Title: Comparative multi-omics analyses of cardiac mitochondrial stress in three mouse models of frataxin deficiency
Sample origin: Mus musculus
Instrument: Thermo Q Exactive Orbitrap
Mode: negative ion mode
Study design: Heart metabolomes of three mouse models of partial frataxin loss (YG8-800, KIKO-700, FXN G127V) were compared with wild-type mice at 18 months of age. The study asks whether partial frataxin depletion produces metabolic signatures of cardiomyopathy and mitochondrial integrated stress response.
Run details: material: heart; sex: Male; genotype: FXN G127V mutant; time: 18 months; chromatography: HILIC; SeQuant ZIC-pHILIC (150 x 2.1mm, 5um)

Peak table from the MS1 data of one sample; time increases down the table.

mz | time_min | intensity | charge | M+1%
136.051 | 10.14 | 3.2e4 | - | -
306.100 | 10.14 | 2.8e4 | - | -
416.201 | 10.14 | 2.3e4 | - | -
678.339 | 10.14 | 2.1e4 | - | -
191.035 | 10.14 | 2.1e4 | - | -
291.167 | 10.14 | 2.0e4 | - | -
119.030 | 10.14 | 1.8e4 | - | -
260.114 | 10.16 | 8.9e4 | - | -
112.048 | 10.16 | 8.6e4 | - | -
178.072 | 10.16 | 7.8e4 | - | -
366.108 | 10.16 | 7.3e4 | - | -
237.124 | 10.16 | 4.6e4 | - | -
142.998 | 10.16 | 4.3e4 | - | -
264.058 | 10.16 | 4.3e4 | - | -
112.023 | 10.16 | 3.2e4 | - | -
161.009 | 10.16 | 2.8e4 | - | -
268.104 | 10.16 | 2.5e4 | - | -
191.067 | 10.16 | 2.5e4 | - | -
71.014 | 10.18 | 6.9e4 | - | -
271.102 | 10.18 | 6.5e4 | - | -
112.015 | 10.18 | 5.4e4 | - | -
226.039 | 10.18 | 4.7e4 | - | -
190.018 | 10.18 | 4.3e4 | - | -
381.132 | 10.18 | 4.0e4 | - | -
246.029 | 10.18 | 3.5e4 | - | -
154.018 | 10.18 | 2.8e4 | - | -
185.045 | 10.18 | 2.4e4 | - | -
112.058 | 10.18 | 2.2e4 | - | -
163.051 | 10.18 | 2.1e4 | - | -
243.062 | 10.18 | 2.1e4 | - | -
383.150 | 10.18 | 2.0e4 | - | -
201.113 | 10.18 | 1.4e4 | - | -
331.113 | 10.20 | 5.4e4 | - | -
167.013 | 10.20 | 4.4e4 | - | -
112.084 | 10.20 | 3.5e4 | - | -
135.056 | 10.20 | 1.8e4 | - | -
137.967 | 10.20 | 1.7e4 | - | -
188.035 | 10.20 | 1.5e4 | - | -
284.267 | 10.20 | 1.5e4 | - | -
205.025 | 10.20 | 1.4e4 | - | -
112.083 | 10.22 | 5.0e4 | - | -
212.021 | 10.22 | 5.0e4 | - | -
217.057 | 10.22 | 3.8e4 | - | -
230.052 | 10.22 | 3.5e4 | - | -
170.997 | 10.22 | 3.1e4 | - | -
200.054 | 10.22 | 2.5e4 | - | -
87.045 | 10.22 | 2.1e4 | - | -
160.025 | 10.22 | 2.0e4 | - | -
294.993 | 10.22 | 1.7e4 | - | -
97.029 | 10.22 | 1.5e4 | - | -
239.040 | 10.25 | 8.3e4 | - | -
261.064 | 10.25 | 6.6e4 | - | -
285.064 | 10.25 | 5.2e4 | - | -
160.061 | 10.25 | 4.8e4 | - | -
228.993 | 10.25 | 4.3e4 | - | -
236.065 | 10.25 | 4.2e4 | - | -
139.051 | 10.25 | 4.2e4 | - | -
100.961 | 10.25 | 3.4e4 | - | -
127.999 | 10.25 | 3.3e4 | - | -
116.972 | 10.25 | 3.1e4 | - | -
192.958 | 10.25 | 2.9e4 | - | -
162.077 | 10.25 | 2.3e4 | - | -
177.048 | 10.25 | 2.1e4 | - | -
190.051 | 10.25 | 2.1e4 | - | -
270.003 | 10.25 | 2.1e4 | - | -
153.067 | 10.25 | 1.6e4 | - | -
185.057 | 10.25 | 1.5e4 | - | -
146.966 | 10.27 | 6.7e4 | - | -
254.015 | 10.27 | 6.7e4 | - | -
174.992 | 10.27 | 6.1e4 | - | -
116.928 | 10.27 | 5.2e4 | - | -
128.046 | 10.27 | 4.0e4 | - | -
94.981 | 10.27 | 3.8e4 | - | -
221.066 | 10.27 | 3.3e4 | - | -
102.028 | 10.27 | 2.9e4 | - | -
236.005 | 10.27 | 2.0e4 | - | -
256.236 | 10.27 | 1.9e4 | - | -
144.981 | 10.27 | 1.9e4 | - | -
133.041 | 10.27 | 1.8e4 | - | -
223.020 | 10.27 | 1.7e4 | - | -
216.087 | 10.27 | 1.7e4 | - | -
166.054 | 10.27 | 1.7e4 | - | -
175.025 | 10.27 | 1.7e4 | - | -
190.015 | 10.29 | 9.3e4 | - | -
182.032 | 10.29 | 6.6e4 | - | -
301.058 | 10.29 | 6.4e4 | - | -
99.006 | 10.29 | 5.7e4 | - | -
300.039 | 10.29 | 4.9e4 | - | -
112.020 | 10.29 | 4.5e4 | - | -
161.057 | 10.29 | 4.0e4 | - | -
149.989 | 10.29 | 3.1e4 | - | -
149.010 | 10.29 | 2.7e4 | - | -
140.072 | 10.29 | 2.3e4 | - | -
121.041 | 10.29 | 1.9e4 | - | -
114.030 | 10.29 | 1.5e4 | - | -
255.009 | 10.31 | 1.1e5 | - | -
191.056 | 10.31 | 1.0e5 | - | -
181.966 | 10.31 | 7.0e4 | - | -
370.057 | 10.31 | 5.2e4 | - | -
202.108 | 10.31 | 2.6e4 | - | -
211.001 | 10.31 | 2.4e4 | - | -
112.987 | 10.31 | 2.1e4 | - | -
119.025 | 10.31 | 2.1e4 | - | -
168.041 | 10.31 | 1.8e4 | - | -
220.996 | 10.31 | 1.6e4 | - | -
263.035 | 10.31 | 1.6e4 | - | -
323.079 | 10.33 | 5.5e4 | - | -
411.983 | 10.33 | 4.6e4 | - | -
396.005 | 10.33 | 4.6e4 | - | -
218.030 | 10.33 | 4.1e4 | - | -
335.050 | 10.33 | 3.5e4 | - | -
630.120 | 10.33 | 3.4e4 | - | -
303.058 | 10.33 | 3.4e4 | - | -
164.000 | 10.33 | 2.8e4 | - | -
185.118 | 10.33 | 1.9e4 | - | -
204.030 | 10.33 | 1.8e4 | - | -
188.056 | 10.33 | 1.6e4 | - | -
277.144 | 10.33 | 1.6e4 | - | -
394.102 | 10.35 | 6.0e4 | - | -
771.061 | 10.35 | 5.4e4 | - | -
896.075 | 10.35 | 4.8e4 | - | -
155.035 | 10.35 | 3.8e4 | - | -
128.071 | 10.35 | 2.4e4 | - | -
149.035 | 10.35 | 1.7e4 | - | -
150.056 | 10.37 | 5.1e4 | - | -
134.025 | 10.37 | 5.1e4 | - | -
279.053 | 10.37 | 4.4e4 | - | -
124.197 | 10.37 | 3.1e4 | - | -
148.040 | 10.37 | 3.0e4 | - | -
182.009 | 10.37 | 2.8e4 | - | -
76.012 | 10.37 | 2.8e4 | - | -
260.044 | 10.37 | 2.7e4 | - | -
125.900 | 10.37 | 2.4e4 | - | -
221.984 | 10.37 | 2.0e4 | - | -
118.030 | 10.37 | 1.7e4 | - | -
178.014 | 10.39 | 5.3e4 | - | -
149.024 | 10.39 | 5.2e4 | - | -
346.989 | 10.39 | 3.9e4 | - | -
136.891 | 10.39 | 3.0e4 | - | -
281.996 | 10.41 | 9.8e4 | - | -
118.041 | 10.41 | 3.7e4 | - | -
266.019 | 10.43 | 7.8e4 | - | -
93.972 | 10.45 | 6.1e4 | - | -
122.033 | 10.45 | 5.6e4 | - | -
129.030 | 10.45 | 4.4e4 | - | -
97.041 | 10.45 | 1.6e4 | - | -
152.046 | 10.47 | 6.4e4 | - | -
185.082 | 10.47 | 6.0e4 | - | -
115.051 | 10.47 | 4.5e4 | - | -
628.057 | 10.47 | 4.0e4 | - | -
503.042 | 10.47 | 3.6e4 | - | -
83.234 | 10.47 | 2.4e4 | - | -
83.233 | 10.47 | 1.5e4 | - | -
112.040 | 10.49 | 1.0e5 | - | -
140.046 | 10.49 | 6.5e4 | - | -
876.590 | 10.49 | 5.6e4 | - | -
112.023 | 10.49 | 2.6e4 | - | -
331.012 | 10.49 | 2.3e4 | - | -
125.998 | 10.51 | 1.0e5 | - | -
937.102 | 10.51 | 9.4e4 | 1 | 92
145.017 | 10.53 | 9.1e4 | - | -
128.002 | 10.53 | 5.9e4 | - | -
126.040 | 10.53 | 5.1e4 | - | -
378.097 | 10.53 | 2.7e4 | - | -
128.007 | 10.54 | 1.1e5 | - | -
877.092 | 10.54 | 8.1e4 | 1 | 70
382.074 | 10.54 | 7.8e4 | - | -
249.126 | 10.54 | 6.3e4 | - | -
81.953 | 10.54 | 6.3e4 | - | -
813.085 | 10.54 | 5.0e4 | 2 | 124
507.088 | 10.54 | 3.0e4 | - | -
111.947 | 10.54 | 3.0e4 | - | -
88.005 | 10.54 | 3.0e4 | - | -
290.088 | 10.54 | 2.4e4 | - | -
97.125 | 10.54 | 1.9e4 | - | -
875.593 | 10.56 | 8.7e4 | - | -
123.672 | 10.56 | 8.5e4 | - | -
112.056 | 10.56 | 7.7e4 | - | -
101.072 | 10.56 | 6.9e4 | - | -
124.343 | 10.56 | 6.0e4 | - | -
173.082 | 10.56 | 5.7e4 | - | -
177.019 | 10.56 | 5.3e4 | - | -
129.092 | 10.56 | 5.0e4 | - | -
248.916 | 10.56 | 2.9e4 | - | -
227.065 | 10.58 | 9.2e4 | - | -
415.102 | 10.58 | 6.8e4 | - | -
123.985 | 10.58 | 5.0e4 | - | -
394.102 | 10.58 | 4.8e4 | - | -
107.025 | 10.58 | 4.8e4 | - | -
999.608 | 10.60 | 5.4e4 | - | -
89.021 | 10.60 | 5.3e4 | - | -
256.050 | 10.60 | 5.3e4 | - | -
177.030 | 10.60 | 4.5e4 | - | -
125.047 | 10.60 | 4.3e4 | - | -
166.014 | 10.60 | 3.9e4 | - | -
127.998 | 10.60 | 3.0e4 | - | -
292.058 | 10.62 | 8.4e4 | - | -
812.087 | 10.62 | 6.6e4 | - | -
181.091 | 10.62 | 1.9e4 | - | -
145.052 | 10.64 | 6.1e4 | - | -
